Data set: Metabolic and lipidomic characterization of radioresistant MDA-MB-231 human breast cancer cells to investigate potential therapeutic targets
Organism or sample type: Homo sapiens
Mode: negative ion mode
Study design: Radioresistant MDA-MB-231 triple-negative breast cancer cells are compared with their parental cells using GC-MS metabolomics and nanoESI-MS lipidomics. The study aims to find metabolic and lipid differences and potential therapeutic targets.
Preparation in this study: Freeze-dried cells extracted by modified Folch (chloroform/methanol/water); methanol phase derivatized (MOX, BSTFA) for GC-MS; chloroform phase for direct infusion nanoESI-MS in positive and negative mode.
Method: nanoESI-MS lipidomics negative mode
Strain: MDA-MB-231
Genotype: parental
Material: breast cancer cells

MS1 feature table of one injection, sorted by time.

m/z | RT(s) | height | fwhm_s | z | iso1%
590.2 | 101 | 4.2e3 | 8 | - | -
883.4 | 101 | 3.1e3 | 2 | - | -
1064.8 | 101 | 2.9e3 | 5 | - | -
804.7 | 101 | 2.8e3 | 2 | - | -
1069.5 | 101 | 2.6e3 | 20 | - | -
838.7 | 101 | 2.6e3 | 4 | - | -
862.6 | 101 | 2.5e3 | 3 | - | -
577.5 | 101 | 2.5e3 | 2 | - | -
623.0 | 101 | 2.4e3 | 12 | - | -
582.7 | 101 | 6.7e3 | 13 | - | -
761.4 | 101 | 6.4e3 | 3 | 1 | 51
610.3 | 101 | 5.9e3 | 5 | - | -
835.8 | 101 | 3.8e3 | 1 | - | -
719.6 | 101 | 3.4e3 | 7 | 1 | 57
810.7 | 101 | 3.3e3 | 8 | - | -
540.4 | 101 | 2.8e3 | 2 | - | -
577.0 | 101 | 2.6e3 | 5 | - | -
721.5 | 101 | 2.6e3 | 6 | - | -
808.0 | 102 | 6.1e3 | 6 | - | -
888.6 | 102 | 4.4e3 | 3 | - | -
819.4 | 102 | 4.1e3 | 8 | - | -
581.3 | 102 | 3.0e3 | 2 | - | -
532.7 | 102 | 2.5e3 | 2 | - | -
509.3 | 102 | 5.5e3 | 2 | - | -
578.4 | 102 | 4.4e3 | 2 | - | -
576.1 | 102 | 3.3e3 | 10 | - | -
844.4 | 102 | 2.7e3 | 5 | - | -
599.9 | 102 | 2.6e3 | 4 | - | -
631.0 | 102 | 3.7e3 | 7 | - | -
617.0 | 102 | 3.5e3 | 7 | - | -
834.6 | 102 | 3.4e3 | 6 | - | -
792.4 | 102 | 3.1e3 | 5 | - | -
890.5 | 102 | 3.7e3 | 1 | 1 | 48
831.3 | 102 | 2.9e3 | 8 | - | -
569.3 | 102 | 2.7e3 | 4 | - | -
1012.6 | 102 | 2.7e3 | 8 | - | -
750.7 | 102 | 2.6e3 | 1 | 1 | 74
873.5 | 102 | 2.5e3 | 5 | - | -
589.1 | 102 | 5.0e3 | 5 | - | -
592.2 | 102 | 3.8e3 | 4 | - | -
